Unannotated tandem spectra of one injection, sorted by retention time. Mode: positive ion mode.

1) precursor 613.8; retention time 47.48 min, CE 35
strong (>30%): 339.2 373.7 435.2 479.9 571.9 604.3

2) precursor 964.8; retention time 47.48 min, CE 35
strong (>30%): 781.6 839.6 853.5
medium (5-30%): 484.4

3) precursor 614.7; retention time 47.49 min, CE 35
strong (>30%): 368.2 512.2 550.7 593.6 596.1 597.3 605.2
medium (5-30%): 540.3 552.7 569.2 578.1

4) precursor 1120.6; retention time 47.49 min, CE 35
strong (>30%): 1047.3 1083.4
medium (5-30%): 435.7 548.0 654.1 666.4 890.1 1105.7

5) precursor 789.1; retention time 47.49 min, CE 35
strong (>30%): 765.5
medium (5-30%): 342.7 433.3 719.7

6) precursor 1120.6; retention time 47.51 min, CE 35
strong (>30%): 849.3 990.3 1054.9 1072.9
medium (5-30%): 499.9

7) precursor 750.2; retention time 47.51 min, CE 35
strong (>30%): 356.4 731.8

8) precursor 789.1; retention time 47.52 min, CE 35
strong (>30%): 661.1 673.5 683.4 691.8 698.9 760.7 770.7 773.5 775.3
medium (5-30%): 542.6 613.0

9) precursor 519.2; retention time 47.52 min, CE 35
strong (>30%): 442.4 470.3 473.0 474.4

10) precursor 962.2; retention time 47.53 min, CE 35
strong (>30%): 378.1 920.8

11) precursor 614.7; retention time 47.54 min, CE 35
strong (>30%): 323.1 415.5 469.0 571.0

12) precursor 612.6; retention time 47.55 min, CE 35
strong (>30%): 211.0 234.8 595.4
medium (5-30%): 221.3

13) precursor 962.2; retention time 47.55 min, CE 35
strong (>30%): 951.1
medium (5-30%): 938.6

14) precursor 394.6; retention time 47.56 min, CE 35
strong (>30%): 122.8 325.0 337.1 348.8
medium (5-30%): 221.1 382.8

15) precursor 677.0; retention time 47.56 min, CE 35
strong (>30%): 393.0 509.1 583.4 641.1 667.7
medium (5-30%): 542.2 677.0

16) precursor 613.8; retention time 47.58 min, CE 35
strong (>30%): 533.4 595.3
medium (5-30%): 387.3

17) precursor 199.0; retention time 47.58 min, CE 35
strong (>30%): 92.9 158.0 181.0
medium (5-30%): 73.9 81.1 84.0 106.9 121.0 124.9 131.0 137.2 142.2 163.3 191.8

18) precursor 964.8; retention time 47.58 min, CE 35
strong (>30%): 960.8

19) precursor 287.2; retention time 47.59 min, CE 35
strong (>30%): 105.1 243.0 245.9 269.0 270.1
medium (5-30%): 100.8 124.8 137.0 161.1 174.7 189.2 199.4 255.4 256.1

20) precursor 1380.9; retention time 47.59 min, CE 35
strong (>30%): 538.8

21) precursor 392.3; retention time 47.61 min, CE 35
strong (>30%): 148.9 150.1 279.0 280.1 374.7
medium (5-30%): 123.2 166.9 185.3 260.4 261.4 289.2 369.0

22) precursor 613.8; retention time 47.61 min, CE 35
strong (>30%): 282.4 367.4 565.6 577.1 604.6
medium (5-30%): 397.5 494.3 596.0

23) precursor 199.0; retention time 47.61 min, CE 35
strong (>30%): 97.0 158.0 181.1
medium (5-30%): 78.9 82.8 100.1 107.0 108.8 110.8 114.2 115.0 121.1 123.3 163.2

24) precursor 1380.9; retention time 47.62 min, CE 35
strong (>30%): 586.4 1020.5

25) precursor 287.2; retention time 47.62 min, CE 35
strong (>30%): 244.2 245.2 245.9 269.1 270.1
medium (5-30%): 184.7 224.9 227.0 229.2 241.2 255.9 260.2 264.7 268.4

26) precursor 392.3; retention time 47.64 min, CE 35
strong (>30%): 112.9 149.0 150.0 167.1 260.6 261.6 279.9 340.9 374.3
medium (5-30%): 168.1 268.9 278.9 329.2 343.3

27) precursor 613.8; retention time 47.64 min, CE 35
strong (>30%): 567.2 568.0 596.4
medium (5-30%): 585.5 595.6

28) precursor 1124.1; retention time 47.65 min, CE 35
strong (>30%): 885.2

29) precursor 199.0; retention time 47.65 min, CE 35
strong (>30%): 80.8 82.8 157.9 181.1
medium (5-30%): 82.0 85.0 87.8 93.8 114.9 125.0 128.1 138.3 163.0 164.2

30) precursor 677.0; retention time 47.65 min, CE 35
strong (>30%): 601.1 618.5 630.7

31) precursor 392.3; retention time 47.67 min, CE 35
strong (>30%): 149.0 168.1 183.1 216.8 261.5 262.2 279.9 286.3 308.3 343.1
medium (5-30%): 233.2 260.3 350.9 375.2

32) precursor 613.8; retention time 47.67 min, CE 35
strong (>30%): 289.2 568.3
medium (5-30%): 315.6

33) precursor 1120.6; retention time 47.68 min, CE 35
strong (>30%): 452.0 511.0 693.2 702.1 879.3

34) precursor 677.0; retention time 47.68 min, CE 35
strong (>30%): 499.0 632.5 663.0
medium (5-30%): 575.8 622.0 631.4 642.1

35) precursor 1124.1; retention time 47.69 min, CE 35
strong (>30%): 486.1

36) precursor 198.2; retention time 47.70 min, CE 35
strong (>30%): 68.9 79.0 82.9 100.0 121.1 123.0 123.9 138.1 156.9 163.1 186.6
medium (5-30%): 107.1 111.0 125.0

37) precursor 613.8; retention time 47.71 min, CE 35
strong (>30%): 356.3 459.2 486.1 527.9 543.2 558.8 606.1
medium (5-30%): 163.4 453.4 553.1

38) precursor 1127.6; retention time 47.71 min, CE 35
strong (>30%): 479.0 897.5 995.9 1042.7

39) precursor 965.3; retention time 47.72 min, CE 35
strong (>30%): 279.6 859.2 902.5 933.2
medium (5-30%): 444.7

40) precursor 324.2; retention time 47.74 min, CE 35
strong (>30%): 268.2

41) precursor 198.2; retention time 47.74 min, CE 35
strong (>30%): 82.9 97.0 114.1 128.1
medium (5-30%): 80.9 84.9 95.0 99.9 106.9 111.1 121.1 139.0 156.1 180.0

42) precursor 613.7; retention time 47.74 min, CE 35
strong (>30%): 383.3 554.7
medium (5-30%): 566.9 596.6

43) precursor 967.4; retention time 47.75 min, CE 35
strong (>30%): 673.8 722.5 838.8 949.1

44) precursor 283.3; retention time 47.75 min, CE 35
strong (>30%): 265.2
medium (5-30%): 95.1 182.4 213.2 223.0 225.2 227.1 237.2 242.0 247.1
weak (<5%): 149.0 177.0 229.1 239.2

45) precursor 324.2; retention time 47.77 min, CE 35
strong (>30%): 268.2
weak (<5%): 212.1

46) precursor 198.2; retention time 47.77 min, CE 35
strong (>30%): 69.0 82.9 97.0 114.0 121.2 128.2 180.0
medium (5-30%): 72.1 80.8 93.1 95.0 107.2 108.9 162.0

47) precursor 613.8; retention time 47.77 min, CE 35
strong (>30%): 268.6 350.6 467.0 513.3 516.9 524.9 541.2 567.8 576.8
medium (5-30%): 264.4 594.5 605.1

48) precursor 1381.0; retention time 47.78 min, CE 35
strong (>30%): 1241.3

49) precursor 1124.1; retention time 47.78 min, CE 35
strong (>30%): 747.1 992.6 1087.8

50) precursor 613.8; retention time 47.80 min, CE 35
strong (>30%): 392.8 545.1

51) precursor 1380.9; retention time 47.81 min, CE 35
strong (>30%): 1280.3

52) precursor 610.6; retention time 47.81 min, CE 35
strong (>30%): 355.0 521.3 584.5 592.0 595.6
medium (5-30%): 203.3 271.2 510.0 568.8 593.2 607.0

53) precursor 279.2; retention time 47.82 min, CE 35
strong (>30%): 204.9 261.1
medium (5-30%): 95.0 149.0 211.4 219.1
weak (<5%): 119.1 147.9 217.1 251.3

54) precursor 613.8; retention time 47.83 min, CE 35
strong (>30%): 339.0 487.8 515.4 539.0 596.2
medium (5-30%): 451.2

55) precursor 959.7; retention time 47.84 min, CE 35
strong (>30%): 460.8 900.1 941.1

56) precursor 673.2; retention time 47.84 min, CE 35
strong (>30%): 423.6 635.3 637.2 654.7 665.3
medium (5-30%): 273.1 327.0 523.0

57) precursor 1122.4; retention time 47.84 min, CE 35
strong (>30%): 838.1 878.1 890.1 1122.5
medium (5-30%): 666.2 678.5 778.0 790.1 879.2 978.0 990.2 991.0

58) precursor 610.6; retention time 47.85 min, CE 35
strong (>30%): 313.4 518.7 563.8 566.2 566.8 569.2 589.9 593.4
medium (5-30%): 267.3 337.9 443.9 552.0 571.9 592.2

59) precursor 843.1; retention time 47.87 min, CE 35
strong (>30%): 500.4 746.9 810.6 815.4 825.5
medium (5-30%): 699.1 766.5 791.9 824.6

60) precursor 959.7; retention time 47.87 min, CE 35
strong (>30%): 843.2 875.8 895.1
medium (5-30%): 354.4

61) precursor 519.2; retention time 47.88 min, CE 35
strong (>30%): 352.5 488.3 495.8 501.0 518.9
medium (5-30%): 299.1

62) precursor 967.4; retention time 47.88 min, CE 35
strong (>30%): 752.6 912.8 924.5

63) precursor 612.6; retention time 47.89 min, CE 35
strong (>30%): 310.5 356.2 488.9 591.9 595.4 612.5

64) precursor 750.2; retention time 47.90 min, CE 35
strong (>30%): 426.3 741.5

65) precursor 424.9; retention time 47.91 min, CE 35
strong (>30%): 407.3
medium (5-30%): 128.3 205.1 249.1 279.3 324.0 353.3 379.1 389.1 406.3
weak (<5%): 281.4 349.3

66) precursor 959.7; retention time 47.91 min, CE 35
strong (>30%): 706.8

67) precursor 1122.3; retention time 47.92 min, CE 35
strong (>30%): 778.1 990.1 991.3 1122.1
medium (5-30%): 655.1 666.3 678.2 790.3 874.0 878.0 890.1 1106.0

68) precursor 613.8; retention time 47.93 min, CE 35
strong (>30%): 392.6 551.8 561.6 567.6 578.5 600.7
medium (5-30%): 358.2 381.1 455.3 594.9

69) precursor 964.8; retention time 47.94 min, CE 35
strong (>30%): 665.3 682.2 892.3 921.0 938.0

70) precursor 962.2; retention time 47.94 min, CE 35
strong (>30%): 407.8 493.2 758.0

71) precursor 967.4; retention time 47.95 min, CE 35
strong (>30%): 933.9 962.7
medium (5-30%): 317.0

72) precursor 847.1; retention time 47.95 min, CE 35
strong (>30%): 759.1 819.8

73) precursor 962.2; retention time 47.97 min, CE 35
strong (>30%): 925.4 942.2

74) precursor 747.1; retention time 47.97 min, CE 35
strong (>30%): 425.4 620.4 700.8 703.0 729.2

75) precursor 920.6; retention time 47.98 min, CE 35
strong (>30%): 913.3

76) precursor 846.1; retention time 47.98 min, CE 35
strong (>30%): 452.4 829.6 839.3
medium (5-30%): 565.2

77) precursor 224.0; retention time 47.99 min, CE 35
strong (>30%): 182.9 207.1
medium (5-30%): 201.0
weak (<5%): 196.2 207.8

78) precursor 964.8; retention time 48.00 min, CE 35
strong (>30%): 902.8 917.2 918.2 921.3
medium (5-30%): 889.3

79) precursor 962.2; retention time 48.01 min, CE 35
strong (>30%): 770.1 862.6 896.9 916.7 930.0

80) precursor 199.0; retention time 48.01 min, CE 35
strong (>30%): 83.0 92.8 97.5 158.0 180.9
medium (5-30%): 72.0 80.9 98.6 114.0 121.1 128.5 135.0 139.2 163.0

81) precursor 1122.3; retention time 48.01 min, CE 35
strong (>30%): 878.1 990.0 991.1 1122.1
medium (5-30%): 645.9 778.1 790.0 890.1 891.3 970.3 987.4 1110.0
weak (<5%): 978.9

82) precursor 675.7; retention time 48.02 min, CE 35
strong (>30%): 492.2 613.1 629.1 657.0 657.6
medium (5-30%): 331.1 530.9

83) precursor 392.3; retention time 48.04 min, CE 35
strong (>30%): 149.0 167.0 279.8
medium (5-30%): 118.0 121.0 137.0 150.1 260.9 261.9 280.4 308.9 311.3 329.3 375.1

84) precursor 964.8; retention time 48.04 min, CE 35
strong (>30%): 775.9 932.6
medium (5-30%): 549.3

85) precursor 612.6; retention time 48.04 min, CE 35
strong (>30%): 594.3

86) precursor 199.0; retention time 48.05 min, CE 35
strong (>30%): 157.9 181.1
medium (5-30%): 93.1 95.1 97.0 100.0 107.1 111.2 113.9 121.1 128.1 141.2 156.2 163.2

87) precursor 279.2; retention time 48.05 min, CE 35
strong (>30%): 149.0 204.9
medium (5-30%): 166.9 209.4 221.1 261.2
weak (<5%): 84.7 181.1 223.8 237.3

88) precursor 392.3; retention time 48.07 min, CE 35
strong (>30%): 150.0 279.7
medium (5-30%): 149.1 166.8 167.9 200.0 273.2 350.2 355.9 357.1 361.5 374.5

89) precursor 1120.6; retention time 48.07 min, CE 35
strong (>30%): 332.2 468.4 1007.3

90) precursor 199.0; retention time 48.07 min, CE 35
strong (>30%): 97.0 158.0 180.9
medium (5-30%): 80.9 83.1 85.9 95.0 107.0 110.2 111.1 121.0 122.0 125.0 136.1

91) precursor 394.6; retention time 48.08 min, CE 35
strong (>30%): 150.8 155.1 283.3 306.7 313.0 359.0 363.4 376.1 377.3
medium (5-30%): 281.4 319.2 322.3 330.0 349.4

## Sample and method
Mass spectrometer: LTQ-FT (Thermo Fisher Scientific)
This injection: a blank or control run
Data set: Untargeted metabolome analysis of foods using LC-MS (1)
